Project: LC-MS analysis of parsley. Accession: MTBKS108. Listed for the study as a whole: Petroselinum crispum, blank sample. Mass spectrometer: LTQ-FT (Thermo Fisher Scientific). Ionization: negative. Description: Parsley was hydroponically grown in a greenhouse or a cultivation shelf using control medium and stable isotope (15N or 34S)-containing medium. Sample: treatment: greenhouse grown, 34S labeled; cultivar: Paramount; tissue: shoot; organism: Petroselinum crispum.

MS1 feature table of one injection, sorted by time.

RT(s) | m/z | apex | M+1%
2585 | 533.264 | 6.9e4 | 21
2585 | 833.346 | 3.4e4 | 41
2585 | 1005.311 | 2.5e4 | 46
2585 | 1007.362 | 2.2e4 | 53
2585 | 372.139 | 2.2e4 | -
2587 | 783.236 | 6.9e4 | 34
2587 | 341.125 | 6.6e4 | 14
2587 | 345.156 | 2.5e4 | -
2587 | 1107.321 | 2.4e4 | 50
2587 | 387.130 | 2.3e4 | -
2587 | 631.262 | 2.3e4 | 32
2587 | 1173.297 | 2.0e4 | 53
2587 | 559.298 | 1.9e4 | -
2587 | 979.310 | 1.7e4 | 56
2589 | 749.194 | 5.7e4 | 37
2589 | 957.252 | 5.3e4 | 49
2589 | 613.214 | 4.5e4 | 32
2589 | 753.226 | 3.9e4 | 39
2589 | 649.235 | 2.5e4 | 38
2589 | 959.376 | 2.4e4 | 37
2589 | 837.377 | 1.7e4 | 47
2591 | 593.282 | 3.9e4 | -
2591 | 803.335 | 2.9e4 | 36
2591 | 809.289 | 2.3e4 | 42
2591 | 663.288 | 2.1e4 | 33
2593 | 1093.233 | 4.0e4 | 59
2595 | 973.450 | 6.6e4 | 42
2595 | 517.121 | 3.3e4 | 24
2595 | 1143.343 | 3.1e4 | 58
2595 | 1137.296 | 3.0e4 | 62
2595 | 977.483 | 2.8e4 | 43
2595 | 629.246 | 2.5e4 | 33
2595 | 405.177 | 2.3e4 | -
2595 | 1100.326 | 2.2e4 | 64
2595 | 451.183 | 1.8e4 | -
2595 | 1229.380 | 1.8e4 | 50
2595 | 1147.375 | 1.8e4 | 60
2597 | 771.199 | 4.5e4 | 38
2597 | 1095.488 | 3.6e4 | 59
2597 | 649.997 | 2.2e4 | -
2597 | 617.209 | 2.2e4 | 27
2597 | 1069.306 | 2.2e4 | 53
2600 | 543.173 | 6.2e4 | 26
2600 | 969.419 | 6.0e4 | 45
2600 | 435.130 | 2.4e4 | -
2600 | 507.200 | 2.1e4 | -
2600 | 526.186 | 2.0e4 | -
2600 | 581.571 | 1.8e4 | -
2602 | 526.205 | 2.1e4 | -
2602 | 581.595 | 2.1e4 | -
2604 | 385.114 | 6.1e4 | -
2604 | 881.403 | 3.6e4 | 44
2604 | 645.204 | 3.5e4 | 25
2604 | 567.267 | 1.9e4 | 26
2604 | 789.285 | 1.7e4 | -
2606 | 591.266 | 5.4e4 | 26
2606 | 529.157 | 3.3e4 | -
2606 | 497.167 | 2.3e4 | 23
2606 | 535.183 | 2.2e4 | 23
2606 | 729.153 | 1.7e4 | -
2608 | 517.157 | 5.5e4 | 27
2608 | 809.382 | 2.3e4 | 55
2608 | 637.142 | 2.1e4 | -
2608 | 931.289 | 1.9e4 | 54
2608 | 651.251 | 1.8e4 | -
2610 | 847.325 | 1.0e5 | 39
2610 | 688.225 | 6.0e4 | 30
2610 | 734.231 | 4.7e4 | -
2610 | 377.182 | 3.1e4 | -
2610 | 855.389 | 1.9e4 | 39
2610 | 727.188 | 1.7e4 | 28
2612 | 1051.389 | 8.8e4 | 52
2612 | 1027.404 | 6.9e4 | 47
2612 | 347.172 | 3.5e4 | -
2612 | 565.181 | 2.7e4 | 31
2612 | 867.367 | 1.9e4 | 33
2612 | 925.394 | 1.8e4 | 48
2614 | 463.183 | 8.5e4 | 18
2614 | 545.189 | 7.2e4 | 25
2614 | 383.135 | 6.9e4 | 16
2614 | 889.373 | 6.8e4 | 42
2614 | 1093.436 | 6.7e4 | 45
2614 | 975.300 | 4.8e4 | 46
2614 | 547.204 | 4.3e4 | 29
2614 | 1179.364 | 3.9e4 | 48
2614 | 341.125 | 3.8e4 | -
2614 | 825.211 | 3.3e4 | 40
2614 | 783.237 | 2.3e4 | 51
2614 | 581.606 | 2.3e4 | -
2614 | 526.214 | 1.9e4 | -
2614 | 753.226 | 1.9e4 | 42
2614 | 537.220 | 1.7e4 | -
2617 | 1069.452 | 3.3e4 | 52
2617 | 913.374 | 3.0e4 | 45
2617 | 581.612 | 2.1e4 | -
2617 | 771.236 | 1.8e4 | 35
2617 | 983.381 | 1.7e4 | 56
2619 | 977.258 | 6.8e4 | 42
2619 | 433.209 | 3.4e4 | 23
2619 | 349.187 | 2.6e4 | -
2619 | 535.313 | 2.5e4 | 29
2619 | 395.193 | 2.1e4 | -
2619 | 650.020 | 2.0e4 | -
2619 | 387.094 | 1.9e4 | -
2619 | 475.219 | 1.8e4 | -
2619 | 613.909 | 1.8e4 | -
2621 | 429.214 | 2.4e4 | -
2623 | 711.178 | 3.9e4 | 31
2623 | 989.331 | 3.5e4 | 67
2623 | 443.193 | 3.1e4 | 24
2623 | 1059.321 | 2.1e4 | 53
2623 | 973.393 | 2.1e4 | 38
2623 | 335.171 | 1.9e4 | -
2625 | 651.267 | 4.8e4 | 38
2625 | 695.230 | 4.6e4 | 38
2625 | 693.234 | 2.5e4 | 33
2625 | 855.258 | 2.5e4 | 48
2625 | 581.188 | 2.2e4 | -
2625 | 439.219 | 2.2e4 | -
2625 | 856.363 | 2.2e4 | 57
2625 | 863.320 | 1.8e4 | 43
2627 | 639.157 | 5.4e4 | 37
2627 | 619.188 | 4.0e4 | 33
2627 | 991.346 | 3.6e4 | 58
2627 | 357.082 | 2.6e4 | 17
2627 | 485.225 | 2.3e4 | -
2630 | 839.336 | 1.0e5 | 42
2630 | 397.208 | 9.1e4 | 19
2630 | 901.299 | 3.9e4 | 44
2630 | 931.346 | 3.8e4 | 49
2630 | 935.414 | 3.2e4 | 40
2630 | 827.225 | 2.2e4 | 38
2630 | 413.146 | 2.2e4 | 22
2630 | 355.086 | 2.1e4 | -
2630 | 649.235 | 2.0e4 | 28
2633 | 465.271 | 9.2e4 | 20
2633 | 581.575 | 1.7e4 | -
2635 | 595.225 | 5.8e4 | 24
2635 | 581.319 | 3.1e4 | 30
2637 | 887.320 | 3.3e4 | 35
2637 | 1017.440 | 2.6e4 | 48
2637 | 1041.252 | 2.1e4 | 45
2639 | 637.142 | 6.0e4 | 24
2639 | 373.187 | 3.9e4 | 20
2639 | 417.177 | 3.2e4 | 25
2639 | 597.183 | 1.8e4 | 31
2641 | 647.220 | 4.5e4 | 31
2644 | 893.294 | 4.2e4 | 39
2644 | 711.345 | 3.7e4 | 31
2644 | 547.131 | 3.6e4 | 27
2644 | 572.236 | 3.5e4 | 33
2644 | 503.141 | 2.2e4 | 21
2644 | 631.261 | 1.7e4 | 31
2646 | 923.305 | 1.0e5 | 39
2646 | 567.266 | 7.4e4 | 20
2646 | 727.303 | 3.8e4 | 30
2646 | 665.303 | 3.5e4 | 33
2646 | 725.268 | 3.0e4 | 30
2646 | 521.261 | 2.1e4 | 25
2646 | 414.177 | 1.9e4 | -
2648 | 461.240 | 1.9e4 | -
2648 | 320.151 | 1.8e4 | -
2651 | 569.225 | 8.0e4 | 25
2651 | 523.219 | 6.9e4 | 26
2651 | 519.172 | 4.1e4 | 22
2651 | 613.178 | 2.4e4 | -
2651 | 645.204 | 1.9e4 | -
2653 | 787.210 | 5.1e4 | 37
2653 | 545.225 | 4.9e4 | 25
2653 | 369.120 | 2.5e4 | -
2653 | 619.261 | 2.1e4 | 39
2653 | 431.099 | 2.1e4 | 21
2653 | 625.308 | 2.0e4 | -
2653 | 429.214 | 1.8e4 | -
2655 | 613.214 | 1.0e5 | 30
2655 | 311.099 | 5.5e4 | -
2655 | 551.235 | 2.2e4 | -
2655 | 564.230 | 2.0e4 | 29
2658 | 917.404 | 5.7e4 | 47
2658 | 619.188 | 5.0e4 | 27
2658 | 999.409 | 4.7e4 | 51
2658 | 681.225 | 1.8e4 | -
2660 | 371.172 | 4.0e4 | 24
2660 | 415.161 | 2.8e4 | 20
2660 | 647.293 | 2.1e4 | 22
2660 | 913.336 | 1.8e4 | -
2662 | 771.272 | 5.3e4 | 38
2662 | 535.183 | 4.5e4 | 25
2662 | 853.278 | 3.5e4 | 42
2665 | 711.215 | 8.7e4 | 28
2665 | 591.172 | 4.6e4 | -
2665 | 875.299 | 3.0e4 | 53
2665 | 269.104 | 2.8e4 | -
2665 | 729.392 | 2.0e4 | 39
2665 | 717.262 | 1.8e4 | 35
2665 | 581.606 | 1.8e4 | -
2665 | 526.214 | 1.8e4 | -
2667 | 715.376 | 4.9e4 | 36
2667 | 343.069 | 3.8e4 | -
2667 | 355.104 | 2.3e4 | -
